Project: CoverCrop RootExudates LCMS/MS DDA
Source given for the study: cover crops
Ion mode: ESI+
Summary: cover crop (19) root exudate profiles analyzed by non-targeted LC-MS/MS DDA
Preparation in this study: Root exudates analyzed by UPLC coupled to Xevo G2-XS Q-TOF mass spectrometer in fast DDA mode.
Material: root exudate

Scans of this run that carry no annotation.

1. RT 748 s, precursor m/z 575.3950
(83.0881, 100);
(104.1021, 75);
(153.1656, 59);
(163.0714, 78);
(219.2075, 69);
(247.1292, 56);
(262.9514, 66);
(349.2633, 72);
(364.9158, 81);
(401.0259, 59);
(420.3521, 56);
(503.3563, 94);
(511.5132, 97);
(556.8185, 59)

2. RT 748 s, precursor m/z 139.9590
(58.0262, 6);
(69.0345, 4);
(80.9752, 38);
(80.9822, 10);
(96.0793, 7);
(98.9811, 5);
(98.9902, 13);
(100.0758, 100);
(107.0598, 4)

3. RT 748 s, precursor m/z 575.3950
(107.9664, 12);
(219.2163, 12);
(229.1178, 11);
(285.8356, 10);
(353.1999, 10);
(364.1107, 10);
(383.0228, 13);
(390.8188, 10);
(394.2380, 44);
(400.9865, 18);
(446.2579, 35);
(454.1929, 14);
(488.3431, 10);
(516.0981, 13);
(534.9626, 12);
(557.4552, 21);
(564.5590, 16);
(575.3994, 100)

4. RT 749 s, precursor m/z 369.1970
(80.9478, 34);
(95.0862, 36);
(97.1038, 36);
(121.0996, 100);
(122.0936, 40);
(136.0562, 62);
(137.0651, 57);
(139.0378, 47);
(149.0560, 40);
(151.0762, 36);
(153.0563, 57);
(165.0882, 34);
(180.0799, 42);
(191.0677, 36);
(191.1017, 36);
(193.0759, 77);
(206.1268, 38);
(207.0964, 38);
(221.1143, 70);
(229.1047, 66);
(234.1566, 43);
(237.0778, 81);
(239.0767, 40);
(249.1423, 83);
(256.0806, 36);
(263.1649, 38);
(264.1001, 38);
(267.1529, 40);
(285.2362, 38);
(288.0906, 45);
(291.1565, 38);
(291.1925, 38);
(309.2020, 45);
(311.2743, 38);
(321.2076, 36);
(335.2186, 38)

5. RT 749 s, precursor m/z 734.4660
(89.0603, 4);
(275.1814, 5);
(283.2660, 4);
(306.1308, 4);
(321.0512, 5);
(334.1627, 5);
(385.2195, 3);
(416.0898, 3);
(434.1250, 4);
(434.2402, 10);
(469.3691, 4);
(634.1888, 4);
(665.4485, 4);
(697.4793, 4);
(709.9513, 5);
(734.4702, 100)

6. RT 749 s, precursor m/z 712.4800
(104.9896, 3);
(151.1491, 5);
(164.0090, 9);
(253.1650, 7);
(291.2152, 3);
(401.0207, 3);
(414.2083, 3);
(416.2232, 3);
(417.0836, 3);
(441.2766, 3);
(536.3458, 3);
(549.4922, 11);
(571.4409, 3);
(571.4641, 16);
(572.4805, 8);
(630.9753, 4);
(631.2576, 3);
(668.4204, 3);
(669.4471, 28);
(670.4366, 3);
(670.4682, 12);
(703.4744, 4);
(704.3826, 4);
(712.4899, 100)

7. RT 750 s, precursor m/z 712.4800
(80.0215, 3);
(105.0654, 5);
(120.9688, 12);
(137.1274, 3);
(164.0067, 24);
(164.0181, 9);
(331.2493, 4);
(397.1079, 3);
(403.1472, 3);
(413.2014, 4);
(417.1003, 3);
(464.8633, 5);
(467.3418, 3);
(491.1657, 3);
(495.5078, 4);
(549.4846, 6);
(549.5061, 7);
(550.4849, 3);
(556.8219, 5);
(571.4663, 19);
(572.4645, 8);
(593.2693, 3);
(597.4651, 9);
(607.4195, 4);
(613.3723, 3);
(624.3985, 3);
(628.8995, 3);
(645.0854, 3);
(645.9771, 4);
(652.9176, 4);
(669.4614, 14);
(670.4529, 5);
(672.3336, 3);
(695.3593, 3);
(712.4892, 100)

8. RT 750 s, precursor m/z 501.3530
(82.9474, 16);
(87.0297, 41);
(107.9759, 17);
(167.9280, 18);
(241.0118, 17);
(245.1194, 100);
(248.1186, 16);
(252.1046, 24);
(260.0772, 18);
(277.1650, 36);
(295.1730, 68);
(295.1836, 81);
(304.9376, 22);
(331.1708, 15);
(341.0120, 29);
(345.1686, 16);
(379.7943, 21);
(402.7098, 17);
(413.1416, 20);
(460.1280, 15);
(460.3505, 17);
(483.3809, 18)

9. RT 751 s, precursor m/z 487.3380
(60.0614, 100);
(151.0329, 76);
(171.0123, 58);
(217.0526, 67);
(219.0512, 76);
(343.1582, 67);
(401.2638, 79);
(445.2804, 61);
(469.3610, 55);
(472.1416, 64)

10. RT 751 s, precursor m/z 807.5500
(166.0878, 7);
(177.1135, 5);
(255.9987, 5);
(322.8074, 6);
(442.8672, 6);
(450.9619, 6);
(467.3742, 5);
(525.9340, 5);
(530.3651, 7);
(589.4680, 8);
(617.6277, 6);
(620.3986, 6);
(626.4333, 6);
(659.3765, 8);
(738.5221, 8);
(761.8628, 12);
(793.5532, 7);
(807.5546, 100)

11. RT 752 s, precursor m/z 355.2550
(79.0532, 34);
(121.0611, 26);
(123.0944, 100);
(139.0637, 26);
(160.9742, 29);
(164.8709, 26);
(165.8777, 26);
(197.0668, 60);
(206.0588, 31);
(207.1347, 29);
(229.1651, 97);
(253.0916, 32);
(254.8640, 28);
(254.8760, 26);
(256.8926, 29);
(277.0291, 29);
(291.0466, 28);
(293.1674, 29);
(295.1366, 35);
(296.3422, 35);
(310.3245, 35);
(337.1773, 26);
(337.3126, 26)

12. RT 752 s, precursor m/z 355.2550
(81.0313, 69);
(139.0354, 100);
(150.0727, 69);
(158.0974, 100);
(209.0782, 88);
(218.0758, 81);
(239.1543, 85);
(253.1412, 69);
(257.1424, 81);
(267.0045, 69);
(274.1860, 92);
(281.1437, 69);
(315.1422, 81);
(355.2499, 88)

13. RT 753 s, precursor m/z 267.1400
(80.9729, 12);
(91.0607, 10);
(98.9842, 100);
(98.9919, 25);
(141.0070, 4);
(185.0727, 6);
(227.2144, 4);
(240.1465, 4)

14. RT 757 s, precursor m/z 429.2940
(80.9478, 58);
(132.9903, 53);
(135.0410, 75);
(149.1068, 50);
(164.9305, 75);
(172.0672, 50);
(179.0832, 86);
(193.1175, 83);
(226.9547, 81);
(252.1233, 72);
(252.1560, 64);
(255.2311, 50);
(258.2618, 69);
(302.8257, 67);
(319.1913, 61);
(331.1925, 56);
(338.3466, 100);
(369.1825, 78);
(411.2875, 50)

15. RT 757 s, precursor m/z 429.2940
(153.1288, 55);
(175.0362, 47);
(201.0140, 41);
(219.0942, 37);
(241.0463, 69);
(259.0574, 39);
(261.1454, 51);
(265.1698, 100);
(277.1751, 39);
(289.9568, 47);
(307.2465, 35);
(311.2959, 39);
(317.2025, 35);
(324.2476, 65);
(345.1915, 39)

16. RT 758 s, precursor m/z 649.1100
(215.0513, 49);
(291.8872, 51);
(300.1642, 51);
(321.9058, 44);
(331.0982, 76);
(352.9168, 51);
(385.2087, 44);
(389.0211, 68);
(407.1939, 80);
(409.1584, 98);
(466.9307, 51);
(486.1796, 49);
(536.2272, 100);
(589.4067, 71);
(591.3918, 54);
(591.4544, 54);
(608.3930, 51)

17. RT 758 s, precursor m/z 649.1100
(117.0920, 74);
(184.0786, 67);
(217.0779, 67);
(275.0071, 67);
(279.1962, 67);
(312.8442, 81);
(409.2018, 67);
(483.0392, 100);
(485.0762, 81);
(509.4396, 67);
(532.1301, 78);
(540.9209, 81);
(542.5800, 78);
(590.9203, 74);
(636.9611, 78)

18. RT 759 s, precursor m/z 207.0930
(66.0368, 14);
(74.9491, 7);
(77.0406, 5);
(78.0321, 11);
(79.0595, 7);
(81.0694, 6);
(82.0666, 5);
(83.0529, 5);
(83.0589, 16);
(84.9620, 10);
(86.0581, 5);
(95.0712, 5);
(98.9594, 12);
(98.9655, 6);
(107.0711, 5);
(120.0831, 5);
(121.0851, 6);
(123.1153, 5);
(124.0779, 10);
(124.0864, 53);
(124.9628, 5);
(134.9920, 5);
(148.0881, 100);
(149.0324, 6);
(150.1241, 8);
(151.0699, 6);
(165.1146, 9);
(166.1103, 7);
(166.1198, 9);
(166.9823, 6)

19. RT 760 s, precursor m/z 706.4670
(122.0992, 69);
(238.1796, 69);
(277.0954, 60);
(376.2155, 80);
(379.7572, 71);
(385.2302, 57);
(412.8131, 57);
(430.6971, 63);
(448.3727, 69);
(466.0678, 100);
(517.3885, 60);
(587.4002, 51);
(607.3287, 66);
(613.0323, 83);
(615.3922, 100);
(633.3521, 60);
(660.3522, 60);
(661.1041, 54);
(663.4577, 54);
(689.5248, 51)

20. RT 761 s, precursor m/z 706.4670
(140.9615, 56);
(175.0335, 49);
(175.1340, 51);
(180.8983, 68);
(230.1436, 56);
(245.2292, 49);
(255.1625, 51);
(316.9781, 59);
(319.1818, 56);
(323.7096, 85);
(346.8141, 78);
(348.8665, 61);
(392.9756, 54);
(445.1921, 80);
(447.2794, 46);
(521.6899, 51);
(535.3215, 49);
(565.4908, 66);
(607.4808, 85);
(622.2980, 49);
(623.6332, 54);
(633.4702, 56);
(646.4250, 56);
(667.5469, 68);
(678.5158, 63);
(681.9072, 100);
(688.3549, 49)

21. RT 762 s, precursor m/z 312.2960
(74.0939, 75);
(79.0532, 30);
(97.0238, 30);
(144.1455, 30);
(157.0317, 34);
(157.0996, 33);
(185.1348, 41);
(201.0858, 69);
(211.1037, 31);
(224.0496, 36);
(231.2074, 100);
(243.2387, 36);
(254.1312, 46);
(273.0728, 39)

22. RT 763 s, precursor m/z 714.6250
(57.0671, 26);
(200.8608, 35);
(265.2551, 29);
(291.0686, 26);
(305.2027, 35);
(376.0601, 26);
(392.8694, 28);
(399.0728, 26);
(474.3358, 62);
(502.0443, 29);
(545.3234, 29);
(547.3050, 28);
(575.4980, 100);
(630.8740, 26);
(671.4453, 32);
(671.4650, 45);
(673.5156, 26)

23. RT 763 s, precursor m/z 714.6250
(170.8545, 6);
(175.1395, 4);
(205.1225, 4);
(332.1400, 4);
(376.3090, 4);
(376.3231, 5);
(385.8221, 3);
(389.2281, 3);
(432.9568, 3);
(470.8256, 4);
(517.2739, 3);
(528.3035, 4);
(537.3234, 3);
(546.3196, 3);
(547.3370, 3);
(550.5079, 7);
(575.5093, 42);
(621.7812, 4);
(700.8423, 3);
(714.6335, 100)

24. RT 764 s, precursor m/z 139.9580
(70.0660, 11);
(80.9731, 28);
(94.0416, 4);
(98.0618, 4);
(98.9629, 5);
(98.9867, 9);
(100.0768, 100)

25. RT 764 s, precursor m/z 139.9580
(57.9374, 7);
(58.0351, 7);
(69.0341, 8);
(80.9759, 5);
(80.9802, 14);
(94.0674, 6);
(98.0596, 46);
(98.9818, 8);
(98.9885, 26);
(100.0743, 100);
(100.0816, 40);
(138.0586, 8)

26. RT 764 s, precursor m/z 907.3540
(400.0845, 3);
(462.2398, 3);
(489.9732, 3);
(513.0767, 4);
(587.4102, 2);
(615.9169, 2);
(636.8872, 2);
(686.2408, 2);
(781.5689, 3);
(792.4080, 3);
(866.3690, 5);
(889.2142, 3);
(889.8663, 4);
(893.1765, 4);
(907.3436, 100)

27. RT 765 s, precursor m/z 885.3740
(362.0160, 4);
(369.2170, 5);
(603.5227, 5);
(649.2180, 4);
(760.4896, 4);
(767.2982, 14);
(768.2789, 5);
(769.3057, 5);
(807.3208, 7);
(808.3512, 7);
(825.7064, 4);
(885.3665, 100)

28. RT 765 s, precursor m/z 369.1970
(97.0998, 56);
(121.0611, 71);
(123.0494, 56);
(139.0379, 53);
(150.0654, 59);
(156.1410, 74);
(175.0068, 53);
(178.1223, 53);
(179.1095, 79);
(181.0772, 56);
(193.1240, 79);
(208.1452, 68);
(221.1151, 74);
(221.1422, 53);
(235.1203, 71);
(236.1348, 59);
(257.1458, 53);
(265.1312, 97);
(265.1790, 62);
(266.2422, 74);
(291.1960, 100);
(295.0990, 62)

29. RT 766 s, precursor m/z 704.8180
(125.0879, 35);
(186.1230, 35);
(244.1722, 32);
(245.1615, 31);
(317.3656, 46);
(326.2778, 31);
(326.9057, 40);
(343.1844, 29);
(380.2468, 50);
(381.2433, 37);
(387.8487, 53);
(389.2545, 35);
(389.2998, 38);
(400.2591, 43);
(409.2635, 32);
(409.7583, 37);
(409.7841, 34);
(438.2826, 100);
(467.3014, 29);
(488.8333, 31);
(495.3049, 49);
(525.8520, 29);
(539.4741, 29);
(540.1786, 32);
(549.2613, 31);
(563.4902, 29);
(564.5128, 29);
(576.9482, 32);
(613.4199, 38);
(622.9414, 29);
(632.9330, 31);
(642.4532, 32);
(661.0762, 34);
(663.9952, 38);
(664.4637, 75);
(693.7020, 66)

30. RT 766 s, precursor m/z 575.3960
(107.0863, 37);
(111.1097, 37);
(239.2357, 46);
(244.0682, 41);
(245.2170, 35);
(316.9062, 35);
(319.2377, 80);
(341.9218, 61);
(345.2349, 41);
(366.0646, 87);
(375.2133, 41);
(380.1758, 46);
(463.2408, 41);
(488.1467, 37);
(489.1514, 100);
(535.3301, 39);
(557.2471, 44);
(559.1157, 39)

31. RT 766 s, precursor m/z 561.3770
(127.1047, 37);
(191.1837, 46);
(207.9969, 42);
(217.1141, 37);
(228.9656, 56);
(231.1047, 48);
(263.1101, 92);
(298.1412, 44);
(319.0659, 54);
(383.0381, 37);
(489.2879, 100)

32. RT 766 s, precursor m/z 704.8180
(87.0446, 30);
(152.0450, 24);
(176.1407, 70);
(273.6967, 22);
(287.1245, 28);
(331.2217, 26);
(429.7693, 37);
(430.2968, 48);
(447.2903, 28);
(466.8026, 21);
(467.2914, 26);
(467.3020, 48);
(468.3273, 41);
(484.3237, 29);
(495.3522, 21);
(496.3180, 21);
(496.8560, 28);
(505.1241, 23);
(525.3614, 29);
(563.3794, 26);
(563.5170, 48);
(583.4056, 36);
(596.8522, 25);
(603.9370, 100);
(611.3859, 21);
(622.9575, 26);
(670.9197, 23);
(679.4690, 38);
(686.9233, 22)

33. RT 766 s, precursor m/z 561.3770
(104.0164, 19);
(208.8942, 27);
(219.0215, 13);
(221.1401, 16);
(226.9760, 14);
(232.8966, 15);
(234.1168, 15);
(261.0013, 14);
(297.0124, 20);
(332.1539, 20);
(345.1118, 18);
(423.1323, 16);
(425.0603, 13);
(446.3236, 18);
(465.1294, 35);
(515.1713, 13);
(515.3674, 18);
(517.4150, 15);
(520.2623, 18);
(525.2943, 25);
(552.7029, 20);
(561.3724, 100)

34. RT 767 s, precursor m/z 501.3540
(135.0810, 11);
(140.0683, 23);
(166.0878, 13);
(240.9606, 11);
(277.1549, 28);
(277.1646, 29);
(295.1722, 100);
(300.1588, 12);
(308.9483, 12);
(318.1234, 20);
(334.1835, 18);
(361.9362, 12);
(379.7988, 11);
(420.3561, 20);
(439.3588, 13);
(446.3871, 11);
(460.0029, 12);
(461.3062, 20)

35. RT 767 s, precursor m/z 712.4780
(117.0901, 18);
(120.9640, 25);
(151.1521, 35);
(164.0013, 16);
(164.0079, 70);
(247.2106, 23);
(253.9703, 37);
(302.2034, 18);
(302.7244, 30);
(308.8684, 19);
(340.1287, 20);
(413.2595, 27);
(496.3528, 21);
(517.3925, 20);
(544.2964, 22);
(545.2776, 18);
(545.3049, 25);
(545.3243, 88);
(545.3588, 21);
(556.0366, 41);
(571.4694, 43);
(571.4976, 29);
(572.4792, 71);
(589.4766, 19);
(597.2697, 29);
(597.5098, 23);
(645.3445, 20);
(666.2853, 24);
(669.4324, 100);
(669.4632, 51)

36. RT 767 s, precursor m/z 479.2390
(150.0301, 13);
(156.0549, 65);
(156.0658, 23);
(157.0621, 30);
(176.0350, 13);
(183.0770, 20);
(184.0878, 9);
(205.0352, 24);
(206.0363, 9);
(210.1516, 13);
(234.9801, 12);
(239.1507, 15);
(269.8718, 10);
(273.1352, 12);
(283.0818, 9);
(284.8183, 20);
(296.0758, 10);
(303.1306, 15);
(311.1445, 19);
(317.1539, 19);
(317.1782, 32);
(318.1644, 100);
(318.1827, 19);
(319.1623, 10);
(320.1744, 12);
(327.0857, 10);
(341.1020, 9);
(356.2968, 10);
(357.1270, 12);
(367.1402, 9);
(368.1366, 9);
(397.4014, 9);
(404.0307, 9);
(446.3228, 12);
(461.0400, 9);
(470.2561, 12)

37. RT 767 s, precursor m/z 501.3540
(135.0774, 13);
(219.1021, 15);
(231.0566, 17);
(237.0319, 15);
(255.0405, 13);
(277.1508, 10);
(277.1590, 17);
(277.1722, 15);
(278.1602, 11);
(295.1733, 100);
(317.1031, 21);
(333.1744, 11);
(335.8149, 13);
(400.2357, 12);
(402.7896, 33);
(411.2793, 11);
(443.3419, 18);
(444.1651, 12);
(447.0783, 12);
(456.1354, 15);
(483.3005, 15)

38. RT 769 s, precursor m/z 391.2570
(122.0667, 8);
(149.0227, 100);
(150.0285, 6);
(186.9447, 14);
(235.1135, 6);
(257.1687, 5);
(260.2238, 6);
(273.1374, 5);
(283.1002, 5);
(318.0946, 5);
(332.0052, 9)

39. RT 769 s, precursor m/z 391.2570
(93.0157, 6);
(112.1096, 7);
(122.1035, 7);
(149.0228, 100);
(149.0322, 40);
(225.0619, 5);
(236.1304, 9);
(245.0298, 9);
(252.1434, 10);
(259.0609, 5);
(277.2147, 5);
(291.0989, 7);
(331.1593, 8);
(347.1195, 10);
(363.1550, 6)

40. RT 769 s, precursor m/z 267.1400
(69.0431, 6);
(80.9747, 12);
(98.9780, 28);
(98.9853, 100);
(98.9932, 34);
(121.0964, 5);
(123.0805, 5);
(136.0597, 5);
(145.1020, 6);
(184.1128, 5);
(226.2595, 5);
(227.0965, 5)
